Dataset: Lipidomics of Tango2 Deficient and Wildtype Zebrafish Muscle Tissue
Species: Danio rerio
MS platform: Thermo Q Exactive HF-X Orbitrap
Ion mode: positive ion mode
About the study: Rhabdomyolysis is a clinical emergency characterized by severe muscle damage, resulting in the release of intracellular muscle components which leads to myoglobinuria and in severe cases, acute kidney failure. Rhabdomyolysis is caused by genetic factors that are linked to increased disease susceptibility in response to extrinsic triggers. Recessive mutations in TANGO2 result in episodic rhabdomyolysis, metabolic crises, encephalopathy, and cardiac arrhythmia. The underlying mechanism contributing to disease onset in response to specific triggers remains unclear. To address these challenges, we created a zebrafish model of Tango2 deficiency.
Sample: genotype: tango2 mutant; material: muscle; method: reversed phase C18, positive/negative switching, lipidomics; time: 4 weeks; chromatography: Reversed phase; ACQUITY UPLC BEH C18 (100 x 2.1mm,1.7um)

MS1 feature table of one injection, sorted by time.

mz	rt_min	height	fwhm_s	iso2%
940.745	14.38	3.7e6	9	-
1451.995	14.38	3.5e6	55	-
1010.821	14.38	3.4e6	19	-
808.583	14.38	1.4e6	12	-
1024.833	14.41	1.6e7	9	-
615.535	14.41	7.7e6	13	-
811.678	14.41	4.1e6	15	-
957.792	14.41	3.8e6	9	-
679.566	14.41	3.2e6	5	-
981.787	14.41	3.2e6	8	-
931.716	14.41	2.7e6	8	-
654.554	14.41	2.4e6	19	-
960.803	14.43	1.4e7	13	-
857.906	14.43	9.2e6	7	-
915.741	14.43	7.3e6	11	-
611.504	14.43	5.1e6	12	-
875.936	14.43	2.1e6	5	-
1869.508	14.43	2.0e6	86	-
509.849	14.43	1.4e6	9	-
951.796	14.45	1.8e7	7	-
943.715	14.45	1.2e7	19	-
978.811	14.45	6.2e6	11	-
939.742	14.45	5.2e6	11	-
971.773	14.45	4.7e6	5	-
966.813	14.45	4.3e6	9	-
907.707	14.45	3.4e6	9	-
243.288	14.45	2.8e6	389	-
942.805	14.45	2.6e6	8	-
663.640	14.45	2.6e6	250	-
315.168	14.45	2.1e6	35	-
1292.407	14.47	1.7e7	5	48
1290.407	14.47	1.1e7	5	-
799.680	14.47	7.2e6	7	-
986.817	14.47	4.5e6	8	-
967.978	14.47	2.7e6	13	-
1479.016	14.47	2.0e6	11	-
429.089	14.47	1.7e6	9	-
638.523	14.47	1.6e6	8	-
495.441	14.50	2.1e7	7	-
825.696	14.50	2.0e7	8	-
867.685	14.50	1.8e7	13	25
841.672	14.50	6.6e6	8	-
836.738	14.50	5.4e6	7	-
939.985	14.50	4.6e6	5	-
1475.994	14.50	2.7e6	55	-
937.967	14.50	2.2e6	5	-
1266.134	14.50	2.1e6	9	-
941.752	14.50	1.5e6	11	-
563.552	14.52	1.2e7	7	-
310.310	14.52	6.2e6	8	-
968.876	14.52	3.3e6	21	-
1706.450	14.52	3.1e6	11	-
869.804	14.52	2.5e6	5	-
1050.849	14.52	2.1e6	7	-
759.674	14.52	1.7e6	11	-
1872.505	14.52	1.7e6	15	-
294.115	14.52	1.5e6	13	-
1784.494	14.54	3.6e6	5	-
981.867	14.54	3.0e6	7	-
617.514	14.54	3.0e6	7	-
992.017	14.54	2.2e6	17	-
888.768	14.56	2.0e7	7	-
862.753	14.56	1.5e7	5	-
863.752	14.56	1.4e7	8	-
940.834	14.56	1.3e7	9	-
339.290	14.56	9.2e6	12	-
1753.525	14.56	7.9e6	7	69
1759.486	14.56	7.0e6	8	-
1742.508	14.56	6.6e6	8	92
218.885	14.56	6.3e6	9	-
1769.527	14.56	4.9e6	7	-
1780.544	14.56	4.6e6	5	-
982.881	14.56	4.5e6	8	-
218.877	14.56	4.1e6	9	-
1012.833	14.56	3.4e6	9	-
837.733	14.59	1.4e7	8	-
261.221	14.59	8.9e6	7	-
1727.505	14.59	7.7e6	8	69
1716.495	14.59	7.3e6	8	53
313.274	14.59	6.6e6	11	-
1193.965	14.59	4.7e6	5	-
1701.494	14.59	4.1e6	8	-
956.866	14.59	3.9e6	9	-
335.258	14.59	3.1e6	5	-
574.519	14.59	2.3e6	9	-
703.626	14.59	2.1e6	39	-
916.829	14.59	2.0e6	8	-
243.211	14.59	2.0e6	7	-
942.848	14.61	5.9e6	8	-
1707.453	14.61	5.4e6	9	-
1690.481	14.61	4.8e6	8	-
1732.466	14.61	4.5e6	8	76
1704.498	14.61	3.5e6	9	-
317.248	14.61	3.4e6	9	-
624.507	14.63	2.1e7	7	-
938.794	14.63	1.1e7	8	-
957.789	14.63	5.0e6	9	-
294.160	14.63	2.8e6	269	-
1652.449	14.63	2.6e6	32	-
931.773	14.65	2.2e7	12	-
953.758	14.65	1.8e7	9	-
647.504	14.65	1.2e7	8	-
1364.425	14.65	9.8e6	5	-
969.733	14.65	7.1e6	8	-
969.995	14.65	3.8e6	8	-
1004.829	14.65	3.4e6	5	-
980.774	14.65	2.0e6	7	-
535.473	14.67	2.2e7	17	-
714.619	14.67	7.7e6	7	-
1720.468	14.67	4.3e6	31	-
1453.000	14.67	3.4e6	47	-
806.725	14.67	1.9e6	15	-
612.508	14.67	1.9e6	5	-
1726.468	14.67	1.8e6	11	-
284.295	14.67	1.4e6	8	-
1000.832	14.70	1.7e7	13	-
509.457	14.70	1.5e7	11	-
943.816	14.70	8.3e6	11	-
981.786	14.70	4.2e6	9	-
851.754	14.70	3.9e6	7	-
787.678	14.70	3.0e6	8	-
930.846	14.70	2.8e6	9	-
1478.010	14.70	2.4e6	55	-
559.473	14.72	2.1e7	9	-
907.716	14.72	1.8e7	11	27
881.701	14.72	1.7e7	9	26
839.711	14.72	1.5e7	13	-
916.798	14.72	1.2e7	9	17
813.696	14.72	5.1e6	12	-
539.495	14.72	3.8e6	11	-
736.754	14.72	3.8e6	7	-
780.782	14.72	3.0e6	5	-
678.554	14.72	2.5e6	9	-
680.570	14.72	1.9e6	9	-
927.811	14.74	1.5e7	16	-
945.730	14.74	7.9e6	21	-
1050.850	14.74	7.3e6	7	-
637.519	14.74	5.0e6	12	-
855.686	14.74	4.4e6	9	-
980.826	14.74	4.0e6	17	-
973.789	14.74	3.0e6	5	-
986.824	14.74	2.7e6	11	-
1504.407	14.74	1.5e6	8	-
1089.091	14.74	1.2e6	7	-
929.757	14.76	2.0e7	21	-
962.818	14.76	1.6e7	15	-
942.813	14.76	1.4e7	11	-
917.757	14.76	9.8e6	12	-
536.476	14.76	9.0e6	16	-
941.758	14.76	6.1e6	9	-
933.732	14.76	3.3e6	11	-
957.732	14.76	3.0e6	7	-
947.788	14.76	3.0e6	11	-
1454.009	14.79	4.5e6	21	-
1010.026	14.79	2.6e6	9	-
1004.859	14.79	2.1e6	5	-
1006.844	14.79	1.9e6	7	-
1873.505	14.79	1.5e6	9	-
1502.009	14.79	1.4e6	8	-
1026.849	14.81	1.3e7	13	-
899.952	14.81	1.2e7	5	-
968.827	14.81	3.9e6	9	-
916.979	14.81	3.9e6	7	-
1480.026	14.81	2.7e6	40	-
885.826	14.83	1.8e7	5	-
818.781	14.83	1.6e7	5	-
851.732	14.83	1.6e7	5	-
617.551	14.83	1.1e7	12	-
1012.834	14.83	4.6e6	5	-
982.032	14.83	4.2e6	7	-
1666.495	14.83	3.7e6	7	-
369.429	14.83	2.0e6	177	-
613.520	14.85	2.1e7	13	-
827.711	14.85	1.7e7	11	-
871.845	14.85	8.6e6	5	-
1438.447	14.85	8.4e6	5	-
837.760	14.85	8.1e6	11	-
833.748	14.85	8.1e6	8	-
1692.508	14.85	4.9e6	5	-
857.831	14.85	4.4e6	5	-
844.689	14.85	4.2e6	8	-
843.685	14.85	4.0e6	13	-
1718.525	14.85	3.5e6	7	-
1578.427	14.85	3.3e6	19	-
1705.524	14.85	2.5e6	8	87
639.535	14.85	2.1e6	29	-
639.583	14.85	1.9e6	128	-
1471.038	14.85	1.9e6	13	-
865.767	14.88	9.4e6	9	-
1694.515	14.88	4.5e6	9	-
1731.539	14.88	3.8e6	9	62
1669.496	14.88	3.3e6	7	-
980.015	14.88	2.5e6	9	-
1685.468	14.88	2.3e6	8	-
1476.999	14.88	1.7e6	16	-
930.813	14.90	2.0e7	12	21
876.854	14.90	1.5e7	7	-
591.582	14.90	1.1e7	7	-
218.882	14.90	8.8e6	13	-
619.614	14.90	7.9e6	7	-
